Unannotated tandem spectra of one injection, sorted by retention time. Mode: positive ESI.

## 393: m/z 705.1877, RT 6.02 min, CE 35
543.1544 / 1.00

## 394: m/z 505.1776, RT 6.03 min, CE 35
163.0382 / 0.08
176.9925 / 0.16
210.1803 / 0.07
246.2670 / 0.16
260.9638 / 0.10
261.8574 / 0.05
289.2857 / 0.11
297.2141 / 0.05
320.1942 / 0.15
325.0292 / 0.50
326.0297 / 0.10
342.7879 / 0.28
358.1487 / 0.59
386.1946 / 0.16
390.1275 / 0.05
391.0260 / 0.35
392.8826 / 0.14
407.2921 / 0.30
409.1783 / 0.15
421.9243 / 0.10
430.2286 / 0.17
433.1159 / 0.08
459.1413 / 0.05
469.1269 / 0.22
479.1645 / 0.18
485.0328 / 0.11
486.9380 / 1.00
488.0056 / 0.05

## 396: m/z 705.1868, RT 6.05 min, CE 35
543.1302 / 1.00

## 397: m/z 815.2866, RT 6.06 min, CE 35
288.9107 / 0.04
307.0878 / 0.04
310.1467 / 0.03
325.0129 / 0.58
342.8250 / 0.19
450.9148 / 0.02
486.7777 / 1.00
504.7668 / 0.37
651.9793 / 0.30

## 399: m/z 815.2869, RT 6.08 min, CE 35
270.8987 / 0.03
288.9512 / 0.04
324.8885 / 0.76
325.8816 / 0.04
342.2802 / 0.03
342.9254 / 0.17
486.7692 / 1.00
487.9166 / 0.08
504.2212 / 0.06
504.8340 / 0.41
506.0220 / 0.02
651.9301 / 0.36

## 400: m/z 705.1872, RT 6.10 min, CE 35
543.1346 / 1.00

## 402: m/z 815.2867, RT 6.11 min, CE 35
271.0317 / 0.04
288.9487 / 0.02
307.1893 / 0.02
310.0567 / 0.02
324.8368 / 0.77
325.9313 / 0.06
342.9341 / 0.16
450.8482 / 0.04
486.2128 / 0.11
486.8263 / 1.00
487.8470 / 0.10
504.2903 / 0.10
504.8967 / 0.40
505.8795 / 0.04
651.9507 / 0.32
652.9557 / 0.03

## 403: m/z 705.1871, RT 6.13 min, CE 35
543.1515 / 1.00

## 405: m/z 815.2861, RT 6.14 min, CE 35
271.0576 / 0.03
288.9164 / 0.05
310.2568 / 0.02
324.8511 / 0.68
325.9544 / 0.05
342.8798 / 0.23
486.8226 / 1.00
487.8669 / 0.05
504.7671 / 0.42
505.9924 / 0.04
651.9806 / 0.27
652.9826 / 0.06

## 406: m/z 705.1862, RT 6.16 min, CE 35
543.1595 / 1.00

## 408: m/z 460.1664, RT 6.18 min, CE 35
130.0861 / 0.03
148.0418 / 1.00

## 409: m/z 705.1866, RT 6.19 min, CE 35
543.1371 / 1.00

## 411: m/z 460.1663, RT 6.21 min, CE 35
130.1253 / 0.02
148.0660 / 1.00
442.3359 / 0.02

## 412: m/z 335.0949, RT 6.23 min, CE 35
203.1014 / 1.00

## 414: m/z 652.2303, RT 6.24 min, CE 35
270.9520 / 0.07
288.7223 / 0.10
306.9448 / 0.08
310.1483 / 0.04
324.9520 / 1.00
342.2640 / 0.11
342.8858 / 0.52
486.7254 / 0.07
490.0031 / 0.17
504.5209 / 0.04

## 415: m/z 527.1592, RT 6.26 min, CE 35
365.1176 / 1.00

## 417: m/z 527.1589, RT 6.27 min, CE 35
365.1339 / 1.00

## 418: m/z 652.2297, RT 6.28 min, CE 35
271.0318 / 0.09
288.8629 / 0.12
306.7626 / 0.12
310.0157 / 0.07
324.3804 / 0.25
325.0221 / 1.00
340.3123 / 0.03
342.1523 / 0.15
342.8776 / 0.79
450.9050 / 0.03
480.1192 / 0.02
486.4318 / 0.03
487.0545 / 0.02
489.8975 / 0.22
504.7642 / 0.03
633.4814 / 0.02

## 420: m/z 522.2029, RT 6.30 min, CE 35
163.1577 / 0.05
271.3177 / 0.02
324.7728 / 0.39
342.8708 / 1.00
487.0528 / 0.04
503.5985 / 0.16
504.7089 / 0.32
505.3803 / 0.02

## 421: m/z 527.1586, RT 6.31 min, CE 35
365.1568 / 1.00

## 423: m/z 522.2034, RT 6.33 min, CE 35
324.9498 / 0.21
335.0049 / 0.23
341.6573 / 0.18
342.6586 / 0.94
343.3602 / 0.05
486.6725 / 0.23
504.5688 / 1.00

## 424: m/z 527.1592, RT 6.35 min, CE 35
365.1616 / 1.00

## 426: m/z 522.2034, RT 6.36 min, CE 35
208.9736 / 0.39
342.6675 / 1.00
360.4057 / 0.22
464.2356 / 0.13
485.1662 / 0.35
486.8867 / 0.59
503.4518 / 0.21
504.3372 / 0.12

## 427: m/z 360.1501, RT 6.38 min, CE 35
127.1388 / 0.05
144.9529 / 0.04
162.9721 / 0.07
180.0384 / 0.06
198.1632 / 0.06
258.9169 / 0.03
276.7971 / 0.05
288.8426 / 0.17
306.1844 / 0.03
306.9974 / 0.12
324.1889 / 0.15
324.8941 / 1.00
342.7509 / 0.85

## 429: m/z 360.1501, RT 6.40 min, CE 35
127.1580 / 0.05
144.9894 / 0.04
162.9461 / 0.08
180.0354 / 0.05
198.0945 / 0.06
259.0620 / 0.04
288.8953 / 0.16
306.2990 / 0.02
306.9510 / 0.11
324.1458 / 0.16
324.8785 / 1.00
342.1435 / 0.11
342.8547 / 0.72

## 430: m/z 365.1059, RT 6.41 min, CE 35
185.1014 / 0.65
203.0739 / 1.00

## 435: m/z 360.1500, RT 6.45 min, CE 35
127.0545 / 0.05
145.0374 / 0.05
162.9875 / 0.07
180.1088 / 0.07
198.0663 / 0.07
259.0214 / 0.05
276.9138 / 0.06
288.8684 / 0.19
306.8968 / 0.13
324.2726 / 0.26
324.8880 / 1.00
342.7806 / 0.89

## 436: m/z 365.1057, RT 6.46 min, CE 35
185.1065 / 0.63
203.1252 / 1.00

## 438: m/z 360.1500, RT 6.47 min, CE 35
127.1352 / 0.05
144.9013 / 0.05
163.0201 / 0.08
180.0742 / 0.06
198.1016 / 0.06
258.9880 / 0.04
276.9201 / 0.06
288.3135 / 0.02
289.0797 / 0.16
306.8308 / 0.14
324.2679 / 0.21
324.9900 / 1.00
342.1021 / 0.09
342.8258 / 0.80

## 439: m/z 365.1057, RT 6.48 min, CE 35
185.0222 / 0.66
203.0864 / 1.00

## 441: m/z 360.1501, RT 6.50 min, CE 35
127.1317 / 0.04
145.1240 / 0.03
163.0145 / 0.05
180.0525 / 0.06
198.1057 / 0.06
258.7766 / 0.05
276.8336 / 0.04
289.0865 / 0.13
306.8907 / 0.13
324.7955 / 1.00
342.7921 / 0.77

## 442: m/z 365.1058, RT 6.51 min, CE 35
185.1389 / 0.65
203.0625 / 1.00

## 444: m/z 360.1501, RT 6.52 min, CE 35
127.0036 / 0.05
145.1136 / 0.04
162.8889 / 0.06
180.0305 / 0.06
198.1771 / 0.06
258.7299 / 0.05
276.8353 / 0.07
288.8862 / 0.18
306.8847 / 0.13
324.1512 / 0.12
324.9678 / 1.00
342.2207 / 0.13
342.8834 / 0.69

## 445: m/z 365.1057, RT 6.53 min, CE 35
185.0974 / 0.61
203.0879 / 1.00

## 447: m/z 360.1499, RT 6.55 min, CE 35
127.1324 / 0.04
144.9761 / 0.04
163.0646 / 0.07
180.0868 / 0.08
198.1280 / 0.06
259.0492 / 0.03
276.8261 / 0.06
288.9409 / 0.21
306.1656 / 0.02
306.9862 / 0.13
324.2780 / 0.21
324.9073 / 1.00
342.2610 / 0.16
342.9759 / 0.75

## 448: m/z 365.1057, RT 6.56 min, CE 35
185.0561 / 0.65
203.1325 / 1.00

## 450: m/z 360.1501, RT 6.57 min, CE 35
127.1673 / 0.05
145.0656 / 0.04
162.9856 / 0.05
180.0526 / 0.05
198.1329 / 0.05
258.8504 / 0.03
276.8180 / 0.04
288.9392 / 0.14
306.1225 / 0.02
306.9527 / 0.11
324.7845 / 1.00
342.2543 / 0.14
342.8761 / 0.65

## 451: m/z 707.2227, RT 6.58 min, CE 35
363.4105 / 0.02
378.1928 / 0.08
383.2036 / 0.10
396.2767 / 0.03
424.8679 / 0.11
452.9239 / 0.04
485.0581 / 0.09
517.2206 / 0.05
526.3777 / 0.14
527.2921 / 0.16
544.3667 / 0.06
545.2089 / 1.00
593.2833 / 0.03
615.3182 / 0.07
617.2164 / 0.03
620.4326 / 0.04
647.2769 / 0.04
649.7275 / 0.04
659.1673 / 0.06
677.0273 / 0.02
689.1157 / 0.05

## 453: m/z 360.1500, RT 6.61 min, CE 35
127.1298 / 0.05
144.9638 / 0.06
162.9557 / 0.06
180.0430 / 0.06
198.1181 / 0.05
258.9109 / 0.05
276.8683 / 0.07
288.8983 / 0.22
306.2905 / 0.04
307.0083 / 0.10
324.2293 / 0.22
324.9207 / 1.00
342.7382 / 0.96

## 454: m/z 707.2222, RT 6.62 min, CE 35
274.1849 / 0.79
306.9650 / 0.16
424.9642 / 0.96
484.4263 / 0.26
485.1616 / 0.11
514.8659 / 0.42
527.0594 / 1.00
543.2642 / 0.61
544.2265 / 0.46
545.3310 / 0.84
592.8128 / 0.31
613.5797 / 0.29
647.0881 / 0.20
650.3917 / 0.11

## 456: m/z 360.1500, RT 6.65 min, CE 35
127.1329 / 0.05
145.0377 / 0.04
162.9274 / 0.06
180.0220 / 0.06
198.1128 / 0.07
258.8885 / 0.05
276.7104 / 0.07
289.1219 / 0.14
306.1286 / 0.03
306.9228 / 0.13
324.2062 / 0.20
325.0042 / 1.00
342.2569 / 0.18
342.9546 / 0.69

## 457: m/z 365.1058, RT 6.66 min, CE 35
185.0863 / 0.67
203.0616 / 1.00

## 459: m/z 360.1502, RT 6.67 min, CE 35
127.0459 / 0.06
145.0943 / 0.05
163.0833 / 0.06
180.0471 / 0.06
198.1577 / 0.06
258.8264 / 0.04
263.9887 / 0.04
289.1004 / 0.12
306.6812 / 0.18
324.3113 / 0.24
324.9721 / 1.00
342.3289 / 0.25
342.9731 / 0.65

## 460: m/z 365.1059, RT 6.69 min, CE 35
185.0433 / 0.69
203.0507 / 1.00

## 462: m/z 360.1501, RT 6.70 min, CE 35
126.9666 / 0.05
145.0372 / 0.04
163.1068 / 0.06
179.9986 / 0.06
198.1358 / 0.06
259.0217 / 0.04
264.1272 / 0.02
276.8589 / 0.07
288.8726 / 0.17
307.0368 / 0.09
324.7750 / 1.00
341.6937 / 0.02
342.3017 / 0.17
342.9619 / 0.68

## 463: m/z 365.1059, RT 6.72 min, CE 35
185.1368 / 0.64
203.0630 / 1.00

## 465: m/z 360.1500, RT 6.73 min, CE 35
127.1252 / 0.04
144.8557 / 0.03
162.9218 / 0.07
180.0676 / 0.08
198.1414 / 0.11
243.1814 / 0.14
259.1602 / 0.04
263.8937 / 0.04
288.9219 / 0.19
306.9174 / 0.15
314.1472 / 0.03
324.2438 / 0.16
324.9402 / 1.00
342.2661 / 0.25
342.9757 / 0.71
351.0031 / 0.03

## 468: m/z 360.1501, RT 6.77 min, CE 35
127.0889 / 0.04
145.1011 / 0.04
163.0142 / 0.07
180.0482 / 0.07
198.0874 / 0.11
243.2025 / 0.16
258.9167 / 0.04
276.9603 / 0.06
279.1656 / 0.02
288.8076 / 0.17
306.8601 / 0.14
323.9885 / 0.07
324.9117 / 1.00
342.0557 / 0.15
342.8161 / 0.74
351.1375 / 0.04

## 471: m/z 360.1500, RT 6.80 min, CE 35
127.0627 / 0.04
145.0395 / 0.03
163.0193 / 0.08
180.1342 / 0.08
198.1044 / 0.09
243.1575 / 0.10
258.9750 / 0.04
272.0849 / 0.04
276.8065 / 0.08
279.2529 / 0.04
288.3173 / 0.04
289.0616 / 0.15
306.1912 / 0.03
306.9131 / 0.11
314.0895 / 0.02
324.2005 / 0.19
324.8535 / 1.00
342.3554 / 0.30
342.9918 / 0.69
351.0657 / 0.08

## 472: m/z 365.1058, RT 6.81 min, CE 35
185.1099 / 0.66
203.0388 / 1.00
347.0888 / 0.02

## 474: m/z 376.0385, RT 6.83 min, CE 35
307.9904 / 1.00

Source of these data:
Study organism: Eucalyptus camaldulensis
Mass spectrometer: LTQ-FT (Thermo Fisher Scientific)
Run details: tissue: leaf; isolate: KDRI2022_SE32_EC0001; organism: Eucalyptus camaldulensis
Study: Eucalyptus camaldulensis leaf metabolite analysis
Accession: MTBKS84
